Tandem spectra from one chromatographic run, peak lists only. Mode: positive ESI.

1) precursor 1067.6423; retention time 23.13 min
{955.520 (100); 899.458 (88); 843.395 (61); 1011.583 (23); 787.333 (11)}

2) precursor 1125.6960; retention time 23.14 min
{1067.621 (100); 1107.478 (24); 1108.902 (23); 1108.078 (13); 1011.461 (11); 1006.744 (6); 822.119 (6); 824.726 (6); 1117.879 (6); 1066.051 (6); 1090.065 (5); 1068.328 (5); 867.956 (5); 868.674 (5); 1072.156 (4); 837.821 (4); 849.687 (4); 578.666 (3)}

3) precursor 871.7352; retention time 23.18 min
{812.481 (100); 813.595 (63); 688.621 (55); 853.807 (53); 268.127 (33); 787.636 (32); 854.729 (22); 825.790 (20); 269.143 (18); 852.704 (14); 836.035 (14); 689.500 (11); 826.713 (10); 807.898 (10); 842.802 (8); 533.924 (7); 735.800 (7); 799.567 (7)}

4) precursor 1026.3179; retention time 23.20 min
{977.168 (100); 976.239 (14); 237.026 (13); 755.115 (7); 681.090 (4); 311.065 (2)}

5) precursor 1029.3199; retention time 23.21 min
{237.079 (100); 238.080 (40); 239.076 (23); 223.064 (7); 311.098 (5); 207.069 (4); 240.076 (4); 163.061 (4); 312.100 (3); 149.044 (2); 224.065 (2)}

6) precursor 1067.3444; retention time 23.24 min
{1013.579 (100); 1012.515 (70); 956.538 (12); 957.514 (10); 812.648 (4); 1052.936 (3); 761.510 (2)}

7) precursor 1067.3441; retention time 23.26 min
{1012.427 (100); 1011.448 (24); 956.369 (20); 1013.126 (8); 955.460 (5); 900.637 (5)}

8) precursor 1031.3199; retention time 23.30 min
{982.043 (100); 237.012 (5); 239.095 (3); 980.260 (3); 238.034 (3)}

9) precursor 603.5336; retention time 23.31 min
{265.237 (100); 603.530 (75); 339.287 (52); 529.469 (30); 247.229 (29); 321.295 (21); 547.436 (10); 135.114 (9); 149.079 (8); 163.156 (6); 511.470 (5); 585.493 (5); 165.182 (4); 323.346 (4); 151.142 (4); 177.136 (3); 303.357 (2); 137.149 (2)}

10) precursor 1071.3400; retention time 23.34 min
{727.396 (100); 1052.922 (99); 1015.668 (80); 1034.867 (46); 652.581 (43); 785.463 (39); 1035.808 (38); 1040.791 (36); 728.601 (35); 1025.201 (33); 621.547 (28); 743.802 (28); 980.120 (25); 381.311 (23); 1011.720 (19); 1053.800 (19); 890.625 (19); 716.527 (18)}

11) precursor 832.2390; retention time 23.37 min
{355.070 (100); 281.052 (54); 221.085 (52); 149.045 (34); 299.062 (34); 341.018 (29); 415.037 (26); 285.010 (24); 359.029 (19); 225.043 (19); 239.095 (15); 266.999 (14); 400.985 (14); 147.066 (11); 344.977 (9); 207.033 (8); 326.966 (7); 429.089 (6)}

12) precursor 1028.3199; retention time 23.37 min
{237.079 (100); 238.080 (18); 239.076 (11); 163.061 (7); 223.064 (6); 729.921 (4); 607.398 (4); 207.067 (4); 788.516 (4); 212.997 (4); 891.312 (4); 309.256 (3); 103.028 (3); 279.776 (3); 488.715 (3); 148.076 (3); 296.266 (3); 215.902 (3)}

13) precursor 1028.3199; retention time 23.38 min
{979.222 (100); 978.561 (27); 237.028 (11); 757.170 (6); 238.168 (4); 977.341 (3); 775.499 (3); 756.237 (2)}

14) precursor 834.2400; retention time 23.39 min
{355.070 (100); 221.085 (69); 357.068 (68); 281.051 (63); 149.045 (51); 356.071 (46); 299.062 (38); 285.010 (27); 341.018 (25); 283.049 (23); 225.043 (22); 282.052 (21); 415.036 (20); 147.066 (20); 239.095 (19); 359.029 (18); 343.016 (18); 222.085 (17)}

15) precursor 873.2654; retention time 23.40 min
{813.645 (100); 814.518 (65); 812.954 (60); 854.874 (44); 788.859 (31); 836.939 (26); 367.271 (22); 855.671 (22); 691.571 (20); 843.771 (16); 391.336 (16); 796.790 (15); 827.804 (15); 686.505 (14); 829.516 (13); 731.743 (13); 784.926 (11); 689.677 (9)}

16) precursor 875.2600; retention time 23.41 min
{815.681 (100); 816.647 (41); 835.675 (28); 857.266 (27); 833.370 (18); 836.328 (17); 603.493 (17); 844.643 (14); 573.277 (11); 773.283 (10); 413.781 (8); 543.543 (7); 862.750 (7); 811.556 (7); 597.552 (7); 637.393 (7); 692.884 (6); 855.665 (6)}

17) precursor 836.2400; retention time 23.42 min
{652.601 (100); 776.594 (43); 653.605 (37); 357.067 (30); 356.071 (19); 221.085 (19); 355.070 (18); 777.597 (17); 149.045 (16); 146.982 (14); 283.048 (13); 301.059 (13); 281.051 (13); 358.069 (12); 223.081 (12); 359.063 (10); 282.052 (9); 417.034 (9)}

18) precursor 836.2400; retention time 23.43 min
{776.505 (100); 777.524 (53); 357.012 (23); 355.016 (12); 355.990 (12); 358.012 (10); 358.996 (7); 283.026 (5); 652.526 (5); 653.526 (4); 280.971 (4); 505.021 (4); 281.976 (3); 506.008 (3); 268.934 (3); 431.025 (3); 507.036 (2); 267.017 (2)}

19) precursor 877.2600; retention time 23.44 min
{859.727 (100); 184.034 (68); 858.725 (61); 818.748 (34); 817.621 (31); 731.213 (30); 837.602 (30); 715.393 (22); 752.117 (22); 670.530 (22); 819.673 (19); 792.666 (18); 766.121 (18); 716.994 (17); 800.446 (16); 693.497 (14); 495.216 (14); 750.714 (14)}

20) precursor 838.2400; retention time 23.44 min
{654.608 (100); 778.601 (47); 653.604 (24); 146.982 (12); 652.604 (9); 357.068 (8); 359.065 (6); 777.594 (6); 358.069 (5); 184.074 (5); 283.049 (4); 301.060 (3); 151.042 (3); 279.147 (3); 223.082 (3); 149.045 (2); 221.085 (2); 655.618 (2)}

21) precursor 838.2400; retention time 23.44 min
{778.606 (100); 357.070 (24); 779.586 (23); 359.074 (19); 358.058 (18); 777.576 (15); 356.084 (9); 360.062 (6); 283.035 (6); 355.074 (6); 654.608 (5); 507.066 (4); 433.069 (3); 821.167 (3); 284.082 (3); 268.983 (3); 506.105 (3); 285.048 (3)}

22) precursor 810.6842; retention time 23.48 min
{627.589 (100); 751.582 (46); 626.585 (39); 184.073 (36); 146.982 (16); 750.577 (13); 264.269 (3)}

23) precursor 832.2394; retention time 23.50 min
{355.070 (100); 221.085 (49); 281.051 (49); 299.062 (32); 149.045 (32); 415.037 (25); 341.018 (25); 285.010 (21); 359.029 (18); 225.043 (16); 400.985 (14); 239.095 (14); 266.999 (11); 147.066 (10); 344.976 (7); 207.032 (7); 326.966 (6); 429.089 (6)}

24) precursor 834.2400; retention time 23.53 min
{355.070 (100); 221.084 (88); 281.051 (76); 357.068 (64); 356.071 (55); 149.045 (50); 299.062 (44); 341.018 (33); 417.032 (27); 415.036 (26); 282.051 (26); 283.049 (25); 239.096 (24); 285.009 (24); 225.042 (23); 343.016 (20); 266.999 (20); 147.066 (18)}

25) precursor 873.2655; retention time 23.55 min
{813.605 (100); 854.686 (73); 814.653 (54); 812.745 (47); 856.749 (41); 855.673 (40); 309.386 (38); 310.377 (22); 477.229 (21); 864.297 (20); 647.569 (18); 809.474 (16); 741.579 (15); 810.787 (15); 641.496 (15); 826.825 (15); 337.216 (14); 709.442 (12)}

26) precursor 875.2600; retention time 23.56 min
{815.704 (100); 857.703 (52); 184.095 (47); 816.658 (36); 595.549 (32); 840.143 (27); 814.750 (23); 856.706 (23); 820.052 (21); 835.726 (16); 655.718 (15); 587.323 (14); 805.786 (14); 528.449 (13); 692.629 (11); 866.132 (11); 523.440 (11); 801.399 (10)}

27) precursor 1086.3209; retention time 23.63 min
{237.079 (100); 238.080 (23); 223.064 (13); 163.060 (6); 281.052 (4); 207.068 (3); 149.045 (3); 225.042 (3); 311.097 (2); 224.065 (2)}

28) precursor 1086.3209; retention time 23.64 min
{1038.055 (100); 355.013 (20); 236.996 (19); 356.091 (12); 281.016 (10); 429.084 (8); 430.013 (7); 1036.752 (6); 238.091 (6); 503.083 (5); 504.142 (4); 805.703 (4); 371.073 (4); 282.045 (3); 1027.836 (3); 607.337 (2)}

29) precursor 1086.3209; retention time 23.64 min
{1037.001 (100); 354.951 (28); 236.941 (26); 429.055 (16); 502.979 (14); 281.018 (10); 370.979 (5); 815.078 (5); 340.946 (4); 1026.707 (3); 414.981 (3); 1001.659 (3); 1067.639 (3); 310.965 (3); 1000.770 (3); 266.909 (3); 1027.766 (2); 607.122 (2)}

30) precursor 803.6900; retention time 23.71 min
{183.974 (100); 184.963 (19); 784.680 (17); 785.581 (12); 185.959 (4)}

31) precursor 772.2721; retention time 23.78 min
{221.085 (100); 225.043 (54); 149.045 (45); 281.052 (44); 239.095 (29); 299.062 (26); 207.033 (23); 295.103 (21); 147.066 (16); 355.070 (11); 369.122 (8); 167.056 (5); 209.012 (4); 222.085 (4); 285.010 (3); 341.018 (2); 282.052 (2); 226.044 (2)}

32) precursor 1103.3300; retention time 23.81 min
{237.079 (100); 238.080 (33); 239.076 (20); 223.064 (8); 207.069 (5); 163.061 (5); 311.097 (4); 240.077 (4); 225.045 (3); 312.099 (3); 149.044 (3); 224.064 (3)}

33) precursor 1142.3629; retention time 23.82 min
{823.781 (100); 764.557 (81); 750.488 (17); 837.560 (17); 1084.426 (11); 655.440 (10); 814.894 (5)}

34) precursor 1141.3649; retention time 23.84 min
{1081.981 (100); 1083.022 (31); 959.045 (25); 912.638 (23); 927.882 (23); 1093.583 (21); 975.192 (19); 1028.817 (17); 1066.475 (16); 1083.804 (15); 498.542 (12); 953.877 (11); 893.749 (11); 471.229 (10); 835.805 (9); 548.133 (8); 1054.149 (6); 441.234 (6)}

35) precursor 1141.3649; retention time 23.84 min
{1081.889 (100); 1031.785 (68); 1106.059 (60); 834.500 (55); 465.078 (47); 1059.711 (42); 1082.858 (40); 856.511 (40); 924.948 (39); 655.114 (38); 911.518 (35); 807.567 (32); 1069.622 (32); 1083.795 (31); 797.520 (30); 1048.295 (30); 1018.496 (29); 851.028 (29)}

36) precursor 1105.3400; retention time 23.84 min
{237.080 (100); 239.076 (51); 238.080 (46); 240.078 (12); 223.064 (8); 163.060 (6); 207.069 (5); 313.096 (5); 225.060 (4); 311.098 (4); 224.064 (4); 312.099 (4); 149.045 (3); 241.071 (2); 207.032 (2); 281.052 (2); 209.066 (2)}

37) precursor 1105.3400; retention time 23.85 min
{1056.071 (100); 1054.644 (5); 834.128 (3); 833.184 (2)}

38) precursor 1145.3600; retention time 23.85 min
{824.827 (100); 765.052 (71); 823.645 (36); 765.747 (34); 1087.962 (32); 1128.116 (29); 811.774 (23); 825.859 (23); 1109.776 (22); 953.857 (21); 1102.269 (20); 902.654 (19); 658.559 (17); 1127.218 (17); 1089.205 (15); 830.052 (13); 1084.955 (12); 457.344 (12)}

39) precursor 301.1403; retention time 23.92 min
{301.137 (100); 283.202 (15); 245.200 (6); 284.271 (6); 171.018 (3); 229.140 (3); 191.111 (3); 178.046 (2); 213.064 (2); 226.894 (2); 149.012 (2); 121.064 (2); 255.204 (2); 265.114 (2); 223.138 (2); 241.289 (2); 97.013 (1); 181.182 (1)}

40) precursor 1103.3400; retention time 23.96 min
{237.079 (100); 238.080 (40); 239.077 (18); 163.059 (7); 223.063 (7); 311.096 (6); 595.074 (5); 351.297 (5); 399.864 (4); 235.839 (4); 733.748 (4); 868.489 (4); 852.243 (3); 231.988 (3); 357.074 (3); 366.435 (3); 311.816 (3); 434.390 (3)}

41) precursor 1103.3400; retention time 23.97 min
{1054.272 (100); 1053.504 (28); 237.060 (4); 832.191 (4); 830.349 (3)}

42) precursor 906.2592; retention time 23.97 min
{355.071 (100); 341.018 (74); 221.085 (66); 359.029 (55); 184.074 (49); 281.051 (42); 299.062 (41); 225.043 (35); 149.045 (34); 429.090 (34); 285.010 (28); 400.987 (26); 415.036 (19); 239.094 (18); 267.002 (11); 147.066 (9); 167.057 (9); 425.489 (8)}

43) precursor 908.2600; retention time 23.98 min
{221.085 (100); 355.070 (89); 341.018 (79); 149.045 (62); 281.051 (62); 359.029 (54); 357.068 (52); 356.071 (46); 225.043 (44); 343.016 (39); 299.062 (38); 342.018 (38); 147.066 (28); 361.026 (27); 239.095 (27); 360.030 (26); 285.010 (26); 282.051 (25)}

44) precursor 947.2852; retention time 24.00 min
{911.258 (100); 930.665 (84); 605.423 (73); 929.696 (70); 887.699 (65); 647.404 (64); 811.694 (52); 903.495 (49); 928.911 (47); 842.868 (42); 810.547 (36); 551.104 (32); 889.625 (32); 778.506 (31); 813.541 (31); 574.559 (30); 324.081 (30); 905.877 (27)}

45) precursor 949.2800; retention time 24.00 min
{940.115 (100); 503.134 (89); 587.258 (80); 930.979 (77); 504.249 (75); 385.371 (40); 863.739 (36); 737.563 (35); 439.471 (32); 299.167 (30); 541.127 (28); 864.498 (28); 866.566 (27); 617.365 (25); 889.714 (25); 769.210 (24); 934.513 (23); 853.089 (22)}

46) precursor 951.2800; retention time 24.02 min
{866.800 (100); 934.073 (98); 932.806 (76); 853.699 (69); 863.830 (55); 767.836 (53); 889.774 (41); 831.465 (35); 805.972 (34); 912.884 (33); 891.664 (33); 901.632 (30); 671.787 (29); 934.713 (27); 282.902 (26); 275.109 (26); 890.720 (25); 878.088 (23)}

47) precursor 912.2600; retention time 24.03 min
{357.068 (100); 149.045 (99); 343.015 (92); 221.085 (74); 361.027 (69); 358.068 (68); 897.192 (67); 223.079 (66); 344.013 (58); 359.068 (57); 896.181 (56); 345.013 (49)}

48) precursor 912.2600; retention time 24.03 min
{431.015 (100); 432.977 (93); 431.988 (75); 356.971 (58); 357.997 (37); 430.031 (36); 433.979 (34); 358.981 (34); 342.926 (31); 355.992 (23); 428.999 (20); 343.913 (19); 344.935 (19); 354.970 (18); 434.965 (15); 340.916 (14); 341.912 (13); 894.956 (12)}

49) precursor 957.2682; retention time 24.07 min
{264.269 (100); 252.269 (13); 282.279 (12); 265.272 (11); 616.638 (5); 632.635 (5); 614.622 (3); 368.388 (2)}

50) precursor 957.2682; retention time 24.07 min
{614.581 (100); 632.622 (84); 264.210 (61); 615.607 (36); 633.569 (30); 938.814 (17); 616.674 (17); 939.850 (11); 602.605 (11); 910.774 (11); 617.687 (9); 794.741 (8); 265.189 (8); 897.768 (8); 896.861 (7); 368.351 (5); 911.766 (5); 795.697 (4)}

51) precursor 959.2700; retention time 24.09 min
{940.657 (100); 941.613 (97); 874.648 (79); 634.585 (55); 899.638 (48); 616.663 (46); 615.686 (43); 823.518 (37); 264.161 (37); 632.555 (36); 265.237 (31); 912.602 (29); 876.719 (27); 633.615 (25); 900.634 (24); 898.677 (19); 922.842 (16); 838.751 (15)}

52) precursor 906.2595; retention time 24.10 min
{355.070 (100); 341.018 (90); 221.085 (70); 281.051 (54); 359.029 (52); 149.045 (41); 299.062 (35); 225.043 (33); 429.088 (28); 285.010 (26); 239.095 (21); 400.985 (21); 415.037 (19); 147.065 (15); 266.999 (15); 207.033 (12); 326.968 (7); 344.977 (6)}

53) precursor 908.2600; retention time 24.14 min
{355.071 (100); 221.085 (97); 341.018 (85); 149.045 (80); 281.052 (61); 357.068 (56); 343.015 (53); 299.062 (53); 225.043 (51); 359.030 (49); 342.018 (47); 356.071 (42); 285.010 (35); 361.027 (31); 239.095 (28); 147.066 (26); 429.089 (25); 360.029 (25)}

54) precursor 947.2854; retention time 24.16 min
{929.584 (100); 928.661 (91); 911.608 (55); 709.594 (44); 930.682 (42); 912.603 (37); 629.381 (32); 888.315 (29); 883.628 (26); 838.371 (22); 919.901 (22); 889.782 (19); 703.801 (17); 864.675 (17); 842.809 (17); 914.463 (17); 815.624 (16); 869.591 (16)}

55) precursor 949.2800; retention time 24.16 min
{863.636 (100); 864.652 (78); 603.611 (49); 931.776 (46); 917.706 (33); 930.965 (30); 837.796 (29); 866.650 (21); 903.912 (16); 867.995 (14); 902.966 (13); 819.879 (12); 849.857 (12); 874.550 (10); 569.779 (9); 913.699 (9); 838.446 (8); 371.137 (8)}

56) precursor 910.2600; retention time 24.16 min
{357.068 (100); 149.045 (75); 221.084 (74); 343.016 (66); 355.071 (65); 341.018 (55); 225.043 (44); 281.052 (44); 356.070 (44); 361.026 (43); 342.018 (42); 282.052 (33); 223.080 (31); 222.084 (28); 147.066 (28); 431.086 (27); 283.045 (27); 360.030 (26)}

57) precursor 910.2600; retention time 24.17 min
{430.997 (100); 432.038 (56); 430.022 (54); 357.056 (46); 433.015 (41); 429.016 (40); 356.049 (36); 355.027 (34); 343.013 (30); 893.431 (29); 357.975 (20); 340.950 (17); 891.516 (16); 615.583 (14); 341.974 (13); 892.564 (11); 359.073 (10); 326.961 (10)}

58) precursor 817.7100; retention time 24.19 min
{184.000 (100); 185.006 (29); 799.628 (24); 186.025 (8); 798.837 (3)}

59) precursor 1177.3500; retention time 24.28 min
{237.079 (100); 238.079 (35); 239.076 (18); 207.068 (9); 806.798 (5); 223.064 (5); 801.629 (4); 116.910 (4); 317.667 (4); 207.026 (4); 561.155 (4); 502.298 (4); 271.877 (4); 94.068 (4); 774.646 (3); 920.809 (3); 348.673 (3); 207.014 (3)}

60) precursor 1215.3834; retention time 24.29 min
{1197.022 (100); 837.906 (80); 1139.060 (64); 839.549 (61); 899.698 (58); 798.564 (55); 862.061 (53); 1197.878 (46); 1131.287 (44); 1153.902 (41); 873.983 (36); 1156.510 (34); 809.574 (33); 1054.945 (30); 628.600 (30); 1083.092 (29); 1185.592 (28); 1155.606 (28)}

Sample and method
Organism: Homo sapiens
MS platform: LTQ Velos ETD
Clinical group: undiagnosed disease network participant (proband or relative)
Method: LC-MS/MS lipidomics positive mode
Material: blood plasma
Dataset: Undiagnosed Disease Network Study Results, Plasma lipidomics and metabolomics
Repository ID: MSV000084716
